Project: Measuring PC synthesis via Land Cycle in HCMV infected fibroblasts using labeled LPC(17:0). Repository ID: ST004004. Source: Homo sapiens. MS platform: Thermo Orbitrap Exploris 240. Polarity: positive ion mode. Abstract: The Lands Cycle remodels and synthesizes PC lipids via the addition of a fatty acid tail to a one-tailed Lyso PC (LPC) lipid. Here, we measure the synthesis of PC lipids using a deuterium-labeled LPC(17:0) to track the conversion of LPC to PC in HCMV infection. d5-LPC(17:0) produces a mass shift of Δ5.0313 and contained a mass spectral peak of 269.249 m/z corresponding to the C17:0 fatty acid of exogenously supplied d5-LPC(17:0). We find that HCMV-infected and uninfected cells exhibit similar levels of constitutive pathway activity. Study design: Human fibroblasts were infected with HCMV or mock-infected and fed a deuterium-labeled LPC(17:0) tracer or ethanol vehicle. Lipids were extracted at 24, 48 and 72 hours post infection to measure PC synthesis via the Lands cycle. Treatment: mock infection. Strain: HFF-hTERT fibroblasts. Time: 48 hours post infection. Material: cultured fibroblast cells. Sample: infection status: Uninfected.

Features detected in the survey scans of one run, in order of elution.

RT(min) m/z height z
12.38 682.6494 1.4e5 1
12.38 731.5479 1.3e5 -
12.38 287.2731 1.2e5 -
12.38 651.6074 1.1e5 1
12.38 1969.8320 1.1e5 1
12.38 259.2419 9.3e4 -
12.38 243.2107 9.1e4 -
12.38 907.8663 9.0e4 -
12.38 1058.9131 7.7e4 -
12.38 803.5473 7.6e4 -
12.38 1535.3670 7.1e4 -
12.38 603.5343 7.1e4 -
12.38 215.1795 6.3e4 -
12.39 838.7858 4.1e5 1
12.39 923.8822 1.3e5 -
12.39 1340.1639 1.2e5 1
12.39 1064.8701 9.3e4 -
12.39 531.4616 7.0e4 -
12.40 843.7412 7.0e4 -
12.41 462.1464 6.4e4 -
12.42 706.6496 1.8e5 1
12.42 1558.3722 1.1e5 1
12.42 700.2535 8.5e4 -
12.42 880.7448 6.2e4 -
12.43 927.8201 3.6e5 -
12.43 931.7720 1.4e5 1
12.43 790.7430 1.1e5 1
12.44 914.8167 1.6e5 -
12.44 1312.1907 1.4e5 1
12.44 656.6339 7.2e4 -
12.45 661.5895 4.5e5 1
12.45 744.6652 2.5e5 1
12.45 923.7463 2.5e5 1
12.46 944.8637 5.8e5 1
12.46 1010.9104 2.9e5 1
12.46 740.7247 2.1e5 1
12.46 749.6204 1.1e5 1
12.46 975.7600 9.0e4 -
12.47 989.9203 3.1e5 1
12.47 828.7593 2.3e5 1
12.48 864.8015 8.2e5 1
12.48 948.8946 6.7e5 1
12.48 952.8325 3.0e5 1
12.48 869.7565 2.4e5 1
12.48 1036.9262 2.1e5 1
12.48 737.6999 7.2e4 -
12.49 764.7283 2.0e5 1
12.50 715.5791 1.1e5 1
12.50 383.3673 7.5e4 -
12.51 736.6971 1.4e5 -
12.51 957.7878 7.6e4 1
12.52 903.7416 9.4e4 -
12.53 998.9105 1.2e5 -
12.53 940.8326 1.2e5 1
12.55 890.8171 6.8e5 1
12.55 974.9091 5.9e5 1
12.55 895.7735 2.1e5 -
12.55 1052.8644 1.1e5 1
12.55 978.8476 1.1e5 1
12.55 968.7702 9.9e4 1
12.55 1795.4854 8.6e4 1
12.58 775.6365 1.1e5 1
12.59 770.6811 2.3e5 1
12.59 854.7749 1.7e5 1
12.61 857.7568 5.1e5 1
12.61 682.6498 2.3e5 1
12.61 894.8487 1.7e5 1
12.61 908.8632 1.2e5 -
12.61 1317.1148 7.2e4 -
12.61 703.5819 7.0e4 1
12.62 1012.9263 4.7e5 1
12.62 687.6052 4.3e5 1
12.62 766.7438 3.4e5 1
12.62 922.8793 3.3e5 1
12.62 999.9139 8.6e4 -
12.63 928.8327 5.9e5 1
12.63 933.7877 1.7e5 1
12.63 1001.9295 9.3e4 -
12.63 409.3829 7.0e4 -
12.64 804.7593 6.7e5 1
12.64 720.6656 6.3e5 1
12.64 725.6208 4.1e5 1
12.64 916.8327 2.2e5 1
12.64 790.7438 1.0e5 -
12.64 762.7124 7.9e4 -
12.65 877.7263 6.6e4 -
12.67 791.7470 6.9e4 -
12.68 899.7470 1.3e5 1
12.69 948.8951 8.7e5 1
12.69 920.8638 4.6e5 1
12.70 792.7587 7.0e4 1
12.72 959.8034 7.2e4 -
12.72 708.6659 6.5e4 -
12.73 954.8484 2.8e5 1
12.75 746.6813 2.1e5 1
12.75 1038.9416 1.9e5 1
12.75 751.6366 8.8e4 1
12.76 946.8794 4.9e5 1
12.76 1328.2217 2.6e5 1
12.76 740.7284 2.1e5 1
12.76 830.7748 2.1e5 1
12.76 925.7620 1.3e5 1
12.76 1407.3583 1.1e5 1
12.76 712.6966 1.1e5 1
12.76 1869.5005 7.4e4 1
12.76 1562.4026 6.3e4 1
12.78 670.6496 4.0e5 1
12.78 1323.2654 9.6e4 1
12.79 691.5790 8.7e4 1
12.81 866.8173 1.5e5 1
12.81 951.9116 8.4e4 -
12.82 942.8481 1.4e5 1
12.82 1354.2375 7.0e4 1
12.83 766.7437 2.7e5 1
12.83 935.8034 2.5e5 1
12.83 738.7124 1.9e5 1
12.83 752.7280 1.1e5 1
12.83 724.6801 7.0e4 -
12.84 930.8484 8.0e5 1
12.84 1014.9419 7.0e5 1
12.84 1000.9263 1.6e5 1
12.84 717.5945 1.1e5 1
12.84 973.8987 1.0e5 -
12.84 1381.2556 9.8e4 1
12.84 1026.9419 7.3e4 1
12.85 920.9004 8.5e4 1
12.85 1380.2524 6.8e4 -
12.86 980.8634 2.0e5 1
12.87 977.9295 1.2e5 1
12.87 836.8061 9.5e4 1
12.88 892.8329 2.1e5 1
12.89 777.6522 1.1e5 1
12.90 856.7904 1.8e5 1
12.90 772.6969 1.7e5 1
12.93 862.8219 7.7e4 1
12.93 689.6215 6.3e4 1
12.95 806.7751 3.3e5 1
12.95 722.6813 3.1e5 1
12.95 727.6366 2.5e5 -
12.95 918.8482 1.4e5 1
12.95 1002.9415 1.0e5 1
12.99 728.6400 1.3e5 1
13.01 1040.9579 2.1e5 1
13.01 961.8192 8.7e4 1
13.02 885.7882 4.3e5 1
13.02 956.8638 3.7e5 1
13.02 950.9107 3.1e5 1
13.02 922.8794 1.6e5 1
13.02 936.8942 1.4e5 1
13.02 944.8635 1.2e5 1
13.02 1345.1462 8.9e4 1
13.02 717.7483 6.8e4 -
13.03 818.8683 7.4e4 1
13.03 798.7120 6.4e4 1
13.05 760.5854 1.5e5 -
13.05 786.6009 8.9e4 -
13.05 758.5694 6.4e4 -
13.06 715.6367 7.6e4 1
13.06 1431.2525 7.1e4 1
13.08 794.7748 8.2e4 1
13.09 990.9420 7.0e5 1
13.09 911.8036 2.7e5 1
13.09 948.8948 1.1e5 1
13.09 1348.1642 6.8e4 1
13.10 748.6968 5.6e5 1
13.10 832.7907 5.2e5 1
13.10 753.6522 3.5e5 1
13.11 976.9260 1.6e5 1
13.11 818.7752 9.4e4 1
13.11 1066.9737 7.2e4 1
13.11 790.7440 6.8e4 -
13.12 1018.2879 9.1e4 2
13.16 932.8641 5.4e5 1
13.16 1016.9577 3.9e5 1
13.16 937.8194 1.6e5 1
13.17 1002.9423 9.9e4 1
13.22 1028.9582 6.8e4 1
13.22 964.8381 6.7e4 -
13.23 858.8062 2.3e5 1
13.23 774.7126 2.1e5 1
13.23 779.6679 1.3e5 1
13.24 958.8793 3.9e5 1
13.24 1042.9736 2.1e5 1
13.24 848.8795 1.7e5 1
13.24 747.7587 9.8e4 1
13.24 769.7403 8.2e4 1
13.24 704.6400 7.5e4 -
13.24 764.7855 6.9e4 1
13.25 703.6365 1.0e5 -
13.25 782.7743 9.2e4 1
13.25 963.8348 8.8e4 -
13.29 808.7907 5.1e5 1
13.30 729.6521 4.0e5 1
13.30 724.6969 3.8e5 1
13.30 369.3516 3.0e5 1
13.30 794.7749 9.3e4 1
13.33 1373.1771 1.1e5 1
13.33 1376.1959 9.6e4 -
13.33 1069.9929 7.5e4 -
13.33 947.8832 6.4e4 -
13.33 1458.2755 6.3e4 -
13.39 964.9259 1.5e5 1
13.39 1068.9897 1.2e5 -
13.39 1459.2833 9.7e4 1
13.41 913.8193 5.0e5 1
13.41 978.9420 4.2e5 1
13.41 750.7125 3.2e5 1
13.41 834.8061 2.8e5 1
13.41 950.9107 2.7e5 1
13.41 755.6675 2.2e5 1
13.41 972.8960 9.1e4 -
13.41 929.7937 8.4e4 1
13.41 820.7904 6.8e4 1
13.43 1375.1897 1.2e5 -
13.46 939.8355 6.5e4 1
13.47 1018.9734 1.6e5 1
13.48 934.8797 3.0e5 1
13.52 822.8072 6.2e4 1
13.53 776.7282 6.7e5 1
13.53 960.8951 6.5e5 1
13.53 860.8220 6.1e5 1
13.53 1044.9892 4.5e5 1
13.53 965.8512 1.3e5 1
13.53 846.8062 1.3e5 1
13.53 1031.9770 9.0e4 -
13.53 803.7394 7.7e4 1
13.53 1030.9748 7.1e4 -
13.54 781.6835 3.4e5 1
13.54 797.6568 6.7e4 1
13.60 991.8666 8.6e4 1
13.63 986.9104 3.8e5 1
13.63 1071.0049 1.9e5 1
13.64 876.9107 2.3e5 1
13.64 797.7719 1.1e5 1
13.64 1401.2084 8.7e4 -
13.65 775.7903 1.4e5 1
13.65 792.8173 8.9e4 1
13.69 922.8571 1.3e5 1
13.70 1006.9513 9.5e4 1
13.70 927.8143 6.2e4 1
13.71 1402.2124 8.2e4 -
13.71 974.9118 7.8e4 1
13.73 948.8725 1.4e5 1
13.74 369.3516 5.5e5 1
13.74 773.6573 1.0e5 1
13.75 822.8062 2.4e5 1
13.75 794.7750 1.5e5 1
13.75 1032.9668 1.1e5 1
13.75 1404.2263 6.8e4 1
13.80 936.8960 1.3e5 1
13.80 1020.9899 1.3e5 1
13.80 1403.2204 8.8e4 -
13.80 848.8224 6.5e4 1
13.81 862.8373 3.0e5 1
13.81 783.6992 2.0e5 1
13.83 778.7439 2.9e5 1
13.86 962.9105 2.6e5 1
13.86 1047.0047 1.8e5 1
13.87 968.8664 7.8e4 -
13.91 988.9262 3.3e5 1
13.91 1203.3342 9.5e4 2
13.92 1073.0206 2.2e5 1
13.92 993.8819 8.4e4 1
13.94 850.8372 1.1e5 1
13.94 766.7437 1.0e5 1
13.95 771.6996 7.7e4 1
13.97 1014.9419 1.1e5 1
13.98 1099.0364 9.3e4 1
14.02 820.8482 1.6e5 1
14.02 825.8033 1.6e5 1
14.04 904.9419 3.1e5 1
14.04 803.8216 1.8e5 1
14.04 890.9262 7.3e4 1
14.10 950.8897 6.7e4 1
14.13 759.6993 2.1e5 1
14.13 754.7432 1.1e5 1
14.14 838.8375 1.8e5 1
14.16 864.8531 8.1e5 1
14.16 780.7594 7.8e5 1
14.16 785.7147 7.2e5 1
14.16 369.3516 4.2e5 1
14.16 850.8375 1.4e5 1
14.16 801.6889 6.7e4 1
14.17 822.8063 1.1e5 -
14.17 964.9261 9.4e4 1
14.22 990.9418 1.1e5 1
14.22 1075.0372 8.0e4 1
14.31 1016.9580 1.1e5 1
14.31 1101.0520 9.0e4 1
14.31 1457.2726 6.8e4 1
14.33 425.1741 7.1e4 -
14.39 932.9732 2.8e5 1
14.39 848.8795 1.1e5 1
14.40 831.8529 1.1e5 1
14.40 853.8344 9.5e4 1
14.51 1365.1462 6.5e4 1
14.52 1281.0520 1.3e5 1
14.54 866.8686 2.4e5 1
14.54 787.7303 1.7e5 1
14.54 782.7744 1.4e5 1
14.54 369.3516 1.2e5 1
14.55 1388.8807 8.2e4 2
14.56 892.8839 8.2e4 1
14.57 813.7461 7.5e4 1
14.58 808.7905 8.6e4 1
14.66 1427.3907 7.8e4 -
14.77 1263.1867 9.7e4 1
14.77 961.0045 9.5e4 1
14.91 879.7405 7.1e4 1
15.12 989.0358 9.1e4 1
15.19 1331.2491 2.1e5 1
15.19 1416.3464 9.5e4 1
15.19 1415.3429 6.2e4 -
15.23 1648.4468 6.5e4 1
15.34 760.5848 1.5e5 1
15.34 732.5535 6.9e4 -
15.46 441.2976 9.5e4 -
15.60 1399.3132 8.5e4 1
15.68 517.4466 9.3e4 -
15.98 760.5843 7.0e4 -
16.22 728.6669 8.3e4 -
16.44 497.3816 1.1e5 -
16.46 713.6482 7.3e4 -
16.58 957.8673 8.8e4 -
16.58 740.6765 8.1e4 -
16.65 648.5255 7.1e4 -
16.67 306.2769 8.0e4 -
16.85 471.2141 2.0e5 -
16.85 647.5222 1.3e5 -
16.86 381.2977 7.0e4 -
16.91 703.5851 6.7e4 -
16.92 423.2139 4.5e5 -
16.93 620.4941 1.1e5 -
16.97 258.2701 6.2e4 -
16.98 987.9139 1.3e5 -
16.98 712.6451 1.3e5 -
16.98 674.5050 8.4e4 -
17.22 616.5419 1.3e5 -
17.22 467.1651 1.1e5 -
17.22 684.3224 7.3e4 -
17.27 377.2153 2.2e5 -
17.31 353.2662 6.5e4 -
17.42 381.1674 6.0e5 -
17.46 469.2196 1.9e5 -
17.47 478.3890 6.5e5 1
17.47 726.6608 5.7e5 -
17.47 520.3632 5.2e5 -
17.47 628.5511 4.8e5 1
17.47 568.3633 4.6e5 -
17.47 502.3527 4.0e5 -
17.47 656.5825 3.4e5 1
17.47 754.6921 3.1e5 1
17.47 483.2717 3.1e5 -
17.47 764.5744 2.7e5 1
17.47 450.3578 2.6e5 1
17.47 684.6137 2.6e5 1
17.47 398.3629 2.3e5 -
17.47 520.4359 2.1e5 -
17.47 782.7233 1.8e5 1
17.47 484.3844 1.7e5 -
17.47 419.2621 1.5e5 -
17.47 601.5231 1.4e5 1
17.47 700.6353 1.3e5 -
17.47 442.2947 1.3e5 -
17.47 488.3007 1.3e5 -
17.47 572.4884 1.2e5 -
17.47 358.3681 1.1e5 -
17.47 750.5591 1.1e5 1
17.47 810.7543 1.0e5 -
17.47 506.3475 1.0e5 -
17.47 488.3370 9.6e4 -
17.47 554.3477 8.8e4 -
17.47 454.3740 8.7e4 -
17.47 665.3084 7.6e4 -
17.47 970.8780 6.8e4 -
17.47 506.4203 6.6e4 -
17.48 436.2694 7.5e5 -
17.48 644.5733 1.7e5 1
17.48 440.3583 1.1e5 -
17.48 548.3582 1.1e5 -
17.48 532.3632 7.9e4 -
17.48 517.2196 7.3e4 -
17.48 536.3369 6.2e4 -
17.50 610.4102 1.3e5 -
17.50 725.3662 9.6e4 -
17.50 209.2012 7.3e4 -
17.51 359.2048 2.1e5 -
17.52 382.1707 1.5e5 -
17.52 461.3093 8.1e4 -
17.53 489.2247 6.3e5 1
17.53 212.2009 9.0e4 -
17.55 531.2717 1.2e5 -
17.55 526.2023 7.1e4 -
17.58 424.2175 1.4e5 -
17.58 662.6081 9.2e4 -
17.66 335.2792 6.6e4 -
17.73 413.1932 6.3e4 -
17.80 551.3557 7.2e4 -
17.81 410.3477 7.9e4 -
17.83 442.2282 3.1e5 1
